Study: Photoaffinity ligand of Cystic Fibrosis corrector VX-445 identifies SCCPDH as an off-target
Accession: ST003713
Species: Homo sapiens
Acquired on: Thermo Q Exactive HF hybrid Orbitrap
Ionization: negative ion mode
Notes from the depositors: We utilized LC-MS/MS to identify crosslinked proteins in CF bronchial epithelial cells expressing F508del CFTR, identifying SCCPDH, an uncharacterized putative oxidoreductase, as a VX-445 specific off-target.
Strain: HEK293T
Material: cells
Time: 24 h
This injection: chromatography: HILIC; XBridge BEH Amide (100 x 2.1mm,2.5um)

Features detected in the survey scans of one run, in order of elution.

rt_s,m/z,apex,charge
77,420.196,2.2e4,-
77,493.266,2.2e4,-
77,375.166,6.1e4,-
77,373.187,4.8e4,-
77,377.145,4.0e4,-
77,483.009,3.4e4,-
77,341.161,3.2e4,-
77,359.171,3.0e4,-
77,437.203,2.9e4,-
77,299.186,2.9e4,-
77,255.160,2.5e4,-
77,565.251,2.5e4,-
77,151.112,2.5e4,-
77,244.985,2.4e4,-
77,479.016,2.3e4,-
77,243.160,1.3e5,1
77,403.197,6.2e4,-
77,239.092,5.6e4,-
77,299.149,5.4e4,-
77,315.182,4.0e4,-
77,185.118,3.9e4,-
77,465.018,3.6e4,-
77,111.044,2.7e4,-
77,167.107,2.5e4,-
77,419.229,2.3e4,-
78,477.234,4.1e4,-
78,349.151,3.3e4,-
78,283.155,2.5e4,-
78,285.171,2.4e4,-
78,461.240,2.3e4,-
78,99.045,1.1e5,-
78,211.097,8.6e4,-
78,215.165,6.9e4,-
78,97.066,6.2e4,-
78,243.124,6.0e4,-
78,283.138,3.0e4,-
78,421.172,2.5e4,-
78,93.009,7.4e4,-
78,167.836,6.6e4,-
78,183.004,2.7e4,-
78,139.076,2.5e4,-
78,363.130,2.3e4,-
79,219.030,1.1e5,-
79,270.208,1.0e5,1
79,227.129,5.7e4,-
79,347.135,5.5e4,-
79,455.014,3.7e4,-
79,433.208,3.4e4,-
79,153.091,3.0e4,-
79,523.240,2.3e4,-
79,579.028,2.2e4,-
79,171.102,1.6e5,-
79,215.092,1.1e5,-
79,187.007,7.3e4,-
79,229.144,7.1e4,-
79,146.054,5.5e4,-
79,431.229,5.2e4,-
79,283.111,4.8e4,-
79,301.166,3.1e4,-
79,214.994,2.4e4,-
79,285.135,2.4e4,-
79,188.986,2.4e4,-
79,467.014,2.3e4,-
79,106.041,1.6e5,-
79,299.026,1.2e5,-
79,121.029,1.1e5,-
79,335.135,5.7e4,-
79,433.012,4.0e4,-
79,144.045,3.9e4,-
79,447.027,3.2e4,-
79,241.039,3.1e4,-
79,519.027,2.8e4,-
79,137.060,2.4e4,-
79,373.151,2.4e4,-
79,135.044,2.3e4,-
79,497.007,2.3e4,-
79,361.151,6.3e4,-
79,213.113,4.4e4,-
79,333.119,4.3e4,-
79,201.149,3.4e4,-
79,309.153,3.2e4,-
79,285.017,2.4e4,-
79,407.156,2.3e4,-
79,95.050,2.3e4,-
79,431.032,2.2e4,-
79,413.006,2.2e4,-
80,215.129,8.8e4,-
80,187.134,6.0e4,-
80,315.145,4.8e4,-
80,256.192,3.0e4,-
80,287.150,2.8e4,-
80,303.007,2.8e4,-
80,417.017,2.6e4,-
80,252.073,2.5e4,-
80,170.833,2.5e4,-
80,295.137,2.3e4,-
80,199.097,1.1e5,-
80,169.833,5.5e4,-
80,405.017,4.6e4,-
80,101.933,2.5e4,-
80,321.119,2.4e4,-
80,363.009,2.3e4,-
80,291.145,2.2e4,-
80,113.060,5.8e4,-
80,257.103,3.7e4,-
80,469.365,2.6e4,-
80,453.018,2.5e4,-
80,197.003,2.3e4,-
80,212.998,2.2e4,-
80,87.009,6.2e4,-
80,172.991,5.4e4,-
80,351.009,4.6e4,-
80,155.107,4.4e4,-
80,146.987,4.3e4,-
80,387.026,4.0e4,-
80,127.039,3.9e4,-
80,162.982,3.7e4,-
80,301.129,3.6e4,-
80,380.999,2.6e4,-
80,304.987,2.4e4,-
80,365.182,2.2e4,-
81,241.108,1.0e5,-
81,241.010,5.6e4,-
81,305.124,4.4e4,-
81,257.140,4.3e4,-
81,363.166,3.8e4,-
81,353.004,2.7e4,-
81,213.015,7.7e4,-
81,227.092,5.3e4,-
81,310.164,3.4e4,-
81,225.113,2.6e4,-
81,331.003,2.3e4,-
81,173.118,1.5e5,-
81,201.113,1.3e5,-
81,333.156,8.3e4,1
81,391.198,6.5e4,-
81,157.086,3.2e4,-
81,421.208,2.9e4,-
81,393.177,2.9e4,-
81,555.267,2.5e4,-
81,265.011,2.3e4,-
81,106.040,2.1e5,-
81,155.071,6.4e4,-
81,465.234,4.0e4,-
81,379.161,2.8e4,-
81,443.016,2.2e4,-
82,345.156,1.3e5,1
82,317.124,9.4e4,1
82,407.193,6.9e4,1
82,481.230,3.9e4,-
82,319.140,3.4e4,-
82,347.171,3.4e4,-
82,142.992,2.6e4,-
82,230.989,2.4e4,-
82,419.193,1.0e5,-
82,289.130,9.8e4,-
82,317.161,7.7e4,1
82,493.230,5.7e4,1
82,271.119,4.6e4,-
82,143.071,3.8e4,-
82,567.267,2.4e4,-
82,254.990,2.6e4,-
82,185.081,7.3e4,-
82,273.135,7.0e4,-
82,329.161,3.6e4,-
82,108.045,3.5e4,-
82,451.003,3.5e4,-
82,190.993,2.7e4,-
83,269.006,2.3e4,-
84,212.998,2.4e4,-
84,135.970,6.4e4,-
84,239.129,4.7e4,-
84,169.086,2.7e4,-
84,255.026,2.3e4,-
84,236.096,1.3e5,1
84,331.140,3.7e4,-
84,125.096,2.8e4,-
85,287.114,3.3e4,-
85,106.040,1.8e5,-
85,180.878,4.9e4,-
85,159.102,4.4e4,-
85,437.023,3.8e4,-
85,223.020,2.7e4,-
86,178.880,1.2e5,-
86,180.878,5.2e4,-
86,255.088,4.5e4,-
86,740.549,2.2e5,1
86,176.998,4.2e4,-
86,160.062,2.4e4,-
86,314.198,2.3e4,-
86,297.171,6.6e4,-
86,144.991,6.2e4,-
86,173.081,1.8e5,-
86,259.119,7.1e4,1
86,213.964,3.3e4,-
86,341.161,2.6e4,-
86,249.153,2.4e4,-
87,225.007,1.1e5,-
87,200.129,1.1e5,-
87,171.066,5.8e4,-
87,747.520,3.5e4,1
87,229.108,3.7e4,-
87,157.870,2.7e4,-
87,203.092,2.3e4,-
87,191.013,2.2e4,-
87,159.869,2.2e4,-
87,89.024,1.8e5,-
87,155.873,1.6e5,-
87,157.872,4.9e4,-
87,802.563,4.7e4,-
87,357.011,4.3e4,-
87,777.551,4.3e4,-
88,797.607,5.8e4,-
88,261.134,5.0e4,-
88,409.236,3.6e4,-
88,127.076,3.5e4,-
88,499.004,2.5e4,-
88,750.531,2.5e4,-
88,401.107,2.4e4,-
88,714.510,2.3e4,-
88,199.170,6.4e4,-
88,371.060,4.3e4,-
88,509.008,3.8e4,-
88,301.121,3.2e4,-
88,538.316,2.7e4,-
88,566.311,2.6e4,-
88,477.002,2.5e4,-
88,415.004,2.5e4,-
88,530.289,2.4e4,-
88,299.919,2.3e4,-
88,566.347,5.9e4,1
88,528.274,5.4e4,1
88,552.274,4.8e4,1
88,449.007,4.7e4,-
88,364.995,3.7e4,-
88,221.800,3.0e4,-
88,511.183,2.8e4,-
88,212.882,2.6e4,-
88,545.026,2.5e4,-
88,563.017,2.4e4,-
88,531.010,2.4e4,-
88,506.289,1.4e5,1
88,207.012,1.3e5,1
88,776.547,9.7e4,-
88,417.001,5.4e4,-
88,483.152,5.3e4,1
88,463.023,5.0e4,-
88,594.342,4.9e4,1
88,481.013,4.5e4,-
88,478.258,4.2e4,-
88,495.029,3.2e4,-
88,427.005,3.2e4,-
88,513.019,3.2e4,-
88,159.007,2.5e4,-
88,694.432,2.4e4,-
88,444.996,2.3e4,-
88,534.321,2.2e4,-
89,485.338,1.9e5,1
89,137.024,1.1e5,-
89,540.331,8.9e4,1
89,572.385,6.6e4,-
89,226.978,6.0e4,-
89,126.904,4.9e4,-
89,210.884,4.6e4,-
89,478.294,4.2e4,-
89,285.126,3.8e4,-
89,223.798,2.9e4,-
89,526.352,2.9e4,-
89,249.078,2.7e4,-
89,459.011,2.7e4,-
89,434.991,2.7e4,-
89,554.290,2.7e4,-
89,287.084,2.7e4,-
89,395.257,2.6e4,-
89,185.027,2.5e4,-
89,803.566,2.4e4,-
89,379.003,2.3e4,-
89,159.066,1.8e5,-
89,391.290,7.2e4,1
89,509.289,6.7e4,-
89,241.072,6.3e4,-
89,115.076,6.0e4,-
89,349.013,5.0e4,-
89,171.012,4.8e4,-
89,226.801,4.5e4,-
89,445.032,4.1e4,-
89,409.273,3.9e4,-
89,477.038,2.7e4,-
89,132.867,2.3e5,-
89,134.865,7.9e4,-
89,224.803,7.7e4,-
89,431.016,6.1e4,-
89,524.300,5.8e4,1
89,413.026,4.4e4,-
89,123.901,3.8e4,-
90,134.864,1.2e5,-
90,106.040,1.2e5,-
90,399.010,8.4e4,-
90,136.862,7.0e4,-
90,367.004,5.9e4,-
90,93.035,4.3e4,-
90,334.998,4.3e4,-
90,409.015,2.7e4,-
90,466.997,2.5e4,-
90,441.020,2.3e4,-
90,365.006,2.3e4,-
90,272.138,2.3e4,-
90,381.019,5.3e4,-
90,384.994,3.9e4,-
90,199.007,3.2e4,-
90,394.999,3.1e4,-
90,329.191,3.1e4,-
90,382.999,2.8e4,-
90,597.306,2.8e4,-
90,307.112,4.5e4,-
91,599.321,7.8e4,1
91,115.039,4.4e4,-
91,201.077,6.0e4,-
91,127.000,3.1e4,-
91,121.029,3.8e4,-
93,173.926,2.7e4,-
93,160.841,6.5e4,-
94,106.041,7.7e4,-
95,145.050,1.5e5,1
95,100.933,8.5e4,-
95,106.041,1.1e5,-
95,162.838,6.2e4,-
96,165.019,1.1e5,-
96,143.071,8.5e4,-
96,157.050,2.9e4,-
96,145.086,2.6e4,-
97,106.041,1.0e5,-
98,83.025,2.2e4,-
99,117.055,1.6e5,1
100,131.071,1.0e5,-
100,241.989,3.2e4,-
100,101.024,1.7e5,-
100,355.020,5.3e4,-
100,487.020,3.2e4,-
100,798.610,2.5e4,-
100,273.017,4.7e4,-
100,445.012,2.3e4,-
101,419.032,2.8e4,-
101,204.989,2.6e4,-
101,255.026,2.7e4,-
101,415.021,3.0e4,-
101,245.103,1.6e5,1
101,830.594,5.8e4,1
101,716.526,5.6e4,1
101,186.998,3.2e4,-
101,777.550,3.0e4,-
102,804.579,1.5e5,1
102,742.541,6.6e4,1
102,192.989,3.9e4,-
102,243.078,3.4e4,-
102,385.010,3.0e4,-
102,440.998,2.3e4,-
102,797.607,5.5e4,-
102,164.035,5.5e4,-
102,235.926,4.8e4,-
102,469.029,3.2e4,-
102,700.530,2.8e4,1
102,332.998,2.4e4,-
102,337.029,3.5e4,-
103,109.040,4.8e4,-
103,71.014,3.4e4,-
103,790.599,2.8e4,-
103,95.025,2.6e4,-
103,223.020,2.4e4,-
103,209.004,4.1e4,-
103,172.097,3.2e4,-
103,73.029,6.5e4,-
103,154.992,3.3e4,-
104,323.013,6.4e4,-
104,341.004,6.1e4,-
104,144.923,2.6e4,-
104,305.023,3.6e4,-
104,369.035,2.9e4,-
104,551.033,2.4e4,-
104,87.045,5.0e4,-
104,257.005,2.5e4,-
104,501.036,2.2e4,-
105,187.061,1.1e5,-
105,547.022,2.5e4,-
105,146.057,6.2e4,-
105,451.039,2.7e4,-
105,243.087,2.4e4,-
105,145.051,5.2e4,-
105,219.087,2.6e4,-
105,125.060,2.5e4,-
106,83.025,1.7e5,-
106,129.019,7.9e4,-
106,245.100,5.5e4,-
106,199.007,4.6e4,-
106,273.098,3.6e4,-
106,128.996,2.8e4,-
106,132.038,2.4e4,-
106,212.998,2.2e4,-
106,251.131,2.2e4,-
106,503.195,5.7e4,-
